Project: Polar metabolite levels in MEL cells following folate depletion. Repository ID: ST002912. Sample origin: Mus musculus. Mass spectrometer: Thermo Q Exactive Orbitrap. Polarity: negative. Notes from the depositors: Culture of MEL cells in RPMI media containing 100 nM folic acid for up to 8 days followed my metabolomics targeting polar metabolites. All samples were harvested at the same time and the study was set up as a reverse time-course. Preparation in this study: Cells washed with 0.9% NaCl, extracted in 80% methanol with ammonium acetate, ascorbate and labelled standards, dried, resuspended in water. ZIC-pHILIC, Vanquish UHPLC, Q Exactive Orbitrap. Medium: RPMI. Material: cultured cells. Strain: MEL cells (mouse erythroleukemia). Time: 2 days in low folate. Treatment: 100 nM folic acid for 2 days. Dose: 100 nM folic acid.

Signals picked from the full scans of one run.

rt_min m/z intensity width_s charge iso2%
11.66 295.032 4.6e4 14 - -
11.66 187.098 4.3e4 19 - -
11.66 197.959 3.9e4 23 - -
11.66 188.021 3.8e4 30 - -
11.66 258.949 3.5e4 14 - -
11.66 352.062 3.5e4 14 - -
11.66 93.035 3.4e4 37 - -
11.66 138.942 3.4e4 16 - -
11.66 188.940 3.3e4 12 - -
11.66 321.047 3.3e4 14 - -
11.66 189.041 3.1e4 19 - -
11.70 487.953 4.0e5 16 1 16
11.70 118.999 3.3e5 19 - -
11.70 125.900 1.8e5 23 - -
11.70 244.471 1.2e5 16 - -
11.70 521.942 1.2e5 14 - -
11.70 149.010 1.1e5 14 - -
11.70 122.968 1.1e5 51 - -
11.70 487.967 8.8e4 12 - -
11.70 503.930 7.1e4 10 - -
11.70 173.958 6.2e4 35 - -
11.70 138.020 5.7e4 56 - -
11.70 251.462 5.5e4 9 - -
11.70 321.056 5.4e4 14 - -
11.70 441.182 4.2e4 19 - -
11.70 174.955 4.2e4 28 - -
11.70 126.020 3.7e4 21 - -
11.70 146.025 3.5e4 37 - -
11.70 140.036 3.3e4 21 - -
11.70 250.948 3.3e4 28 - -
11.70 173.083 3.3e4 16 - -
11.72 509.933 3.8e4 14 - -
11.74 312.009 3.6e5 32 - -
11.74 390.983 3.3e5 26 1 -
11.74 252.478 2.7e5 16 2 -
11.74 359.044 8.7e4 28 - -
11.74 338.068 8.6e4 19 - -
11.74 389.987 8.3e4 28 - -
11.74 175.018 7.6e4 19 - -
11.74 132.868 7.0e4 37 - -
11.74 518.087 6.8e4 13 1 -
11.74 175.019 6.6e4 14 - -
11.74 294.030 6.0e4 33 - -
11.74 247.058 5.9e4 9 - -
11.74 393.050 5.4e4 26 - -
11.74 258.539 5.0e4 12 - -
11.74 127.052 4.2e4 33 - -
11.74 273.483 4.1e4 9 - -
11.74 185.082 4.1e4 46 - -
11.74 233.155 3.6e4 23 - -
11.74 407.987 3.6e4 12 - -
11.74 468.961 3.6e4 16 - -
11.74 157.051 3.4e4 37 - -
11.74 110.036 3.2e4 16 - -
11.78 351.058 2.4e5 28 - -
11.78 306.051 1.3e5 19 - -
11.78 278.999 1.2e5 42 - -
11.78 175.033 6.5e4 23 - -
11.78 258.922 6.3e4 26 - -
11.78 256.978 5.5e4 14 - -
11.78 300.048 5.1e4 9 - -
11.78 254.016 4.9e4 21 - -
11.78 382.067 4.9e4 16 - -
11.78 134.865 4.7e4 28 - -
11.78 203.057 4.6e4 26 - -
11.78 131.072 4.2e4 30 - -
11.78 159.067 4.1e4 23 - -
11.78 238.021 4.0e4 14 - -
11.78 147.067 3.6e4 19 - -
11.81 187.025 3.1e5 14 - -
11.81 380.545 1.9e5 19 2 -
11.81 274.058 1.4e5 14 - -
11.81 232.925 1.3e5 33 - -
11.81 143.035 1.2e5 19 - -
11.81 253.003 7.8e4 28 - -
11.81 374.999 7.7e4 19 - -
11.81 762.102 6.9e4 14 - -
11.81 288.085 6.3e4 19 - -
11.81 743.192 5.2e4 16 - -
11.81 309.010 4.3e4 9 - -
11.81 130.015 3.9e4 19 - -
11.81 309.174 3.4e4 16 - -
11.81 745.092 3.3e4 12 - -
11.85 405.074 2.9e5 14 1 -
11.85 655.113 1.0e5 12 - -
11.85 709.126 7.4e4 16 - -
11.85 170.978 5.7e4 12 - -
11.85 610.118 5.2e4 12 - -
11.89 452.084 5.0e5 14 1 -
11.89 617.156 4.6e5 12 1 11
11.89 236.024 4.3e5 12 - -
11.89 225.538 2.7e5 12 2 -
11.89 359.004 2.6e5 19 - -
11.89 308.073 2.4e5 16 - -
11.89 322.931 2.3e5 14 - -
11.89 338.006 1.3e5 35 - -
11.89 226.942 1.3e5 19 - -
11.89 636.134 7.9e4 9 - -
11.89 148.965 7.8e4 12 - -
11.89 272.089 6.6e4 12 - -
11.89 276.073 4.8e4 9 - -
11.89 235.027 4.6e4 28 - -
11.89 156.937 4.6e4 9 - -
11.89 188.958 3.4e4 9 - -
11.93 306.068 5.5e5 16 1 -
11.93 275.089 2.3e5 14 - -
11.93 334.959 2.1e5 14 - -
11.93 649.096 1.7e5 16 1 -
11.93 232.010 1.2e5 32 - -
11.93 152.535 1.1e5 16 - -
11.93 367.067 1.0e5 14 - -
11.93 203.044 9.3e4 14 - -
11.93 304.062 8.6e4 12 - -
11.93 667.069 8.4e4 14 - -
11.93 577.019 7.4e4 9 - -
11.93 307.569 5.6e4 12 - -
11.93 137.025 4.6e4 65 - -
11.93 109.041 4.4e4 33 - -
11.93 267.036 4.4e4 12 - -
11.93 94.984 4.0e4 21 - -
11.93 400.909 3.4e4 9 - -
11.97 558.040 3.0e5 12 2 -
11.97 281.016 1.2e5 16 - -
11.97 377.014 1.1e5 16 - -
11.97 152.036 4.8e4 49 - -
11.97 308.575 4.2e4 12 - -
11.97 100.988 3.6e4 19 - -
12.01 293.535 3.4e5 16 - -
12.01 258.976 3.0e5 16 2 -
12.01 566.029 2.0e5 12 2 -
12.01 500.962 1.6e5 12 2 -
12.01 349.043 1.4e5 14 - -
12.01 103.004 1.2e5 81 - -
12.01 289.950 5.9e4 12 - -
12.01 505.433 5.7e4 6 - -
12.01 137.005 5.7e4 9 - -
12.01 94.965 4.8e4 28 - -
12.01 326.189 3.4e4 14 - -
12.01 501.218 3.3e4 12 1 -
12.03 518.958 3.3e5 13 1 14
12.03 505.461 3.1e4 12 - -
12.05 288.950 5.6e5 14 - -
12.05 252.960 5.5e5 16 - -
12.05 261.073 4.7e5 16 1 -
12.05 417.023 4.6e5 14 1 -
12.05 265.021 4.1e5 16 1 -
12.05 359.990 3.4e5 16 - -
12.05 482.999 3.2e5 14 - -
12.05 240.978 2.8e5 16 - -
12.05 542.929 2.3e5 12 - -
12.05 209.977 2.3e5 14 - -
12.05 270.940 2.2e5 12 - -
12.05 482.992 2.0e5 12 - -
12.05 440.943 1.9e5 12 - -
12.05 392.905 1.8e5 12 - -
12.05 534.936 1.8e5 14 - -
12.05 287.954 1.5e5 14 - -
12.05 268.956 1.2e5 14 - -
12.05 144.946 1.1e5 12 - -
12.05 560.941 1.1e5 9 - -
12.05 522.942 9.5e4 16 - -
12.05 508.950 8.8e4 8 - -
12.05 366.928 8.6e4 12 - -
12.05 132.995 7.9e4 14 - -
12.05 101.061 7.6e4 81 - -
12.05 439.089 7.6e4 14 - -
12.05 266.965 7.3e4 12 - -
12.05 143.072 6.7e4 417 - -
12.05 348.918 6.1e4 12 - -
12.05 513.423 6.0e4 10 2 -
12.05 269.943 5.4e4 9 - -
12.05 164.940 5.4e4 23 - -
12.05 138.988 4.7e4 28 - -
12.05 117.056 4.3e4 12 - -
12.05 424.978 3.8e4 9 - -
12.05 99.020 3.2e4 9 - -
12.07 512.924 2.1e5 9 - -
12.08 205.000 5.5e5 21 - -
12.08 200.994 4.6e5 14 - -
12.08 267.439 2.9e5 14 - -
12.08 111.020 2.6e5 19 - -
12.08 535.885 2.3e5 14 - -
12.08 158.926 2.2e5 16 - -
12.08 264.943 2.1e5 16 - -
12.08 502.438 1.8e5 9 - -
12.08 229.047 1.7e5 12 - -
12.08 542.891 1.4e5 14 - -
12.08 372.986 1.2e5 12 - -
12.08 526.912 1.1e5 16 - -
12.08 743.923 8.0e4 9 - -
12.08 89.992 7.9e4 12 - -
12.08 120.743 7.8e4 14 - -
12.08 509.424 7.8e4 12 2 -
12.08 253.463 7.2e4 9 - -
12.08 472.979 6.3e4 9 - -
12.08 483.317 5.7e4 12 - -
12.08 490.949 5.5e4 14 - -
12.08 281.973 5.2e4 12 - -
12.08 482.682 5.1e4 9 - -
12.08 524.933 5.0e4 9 - -
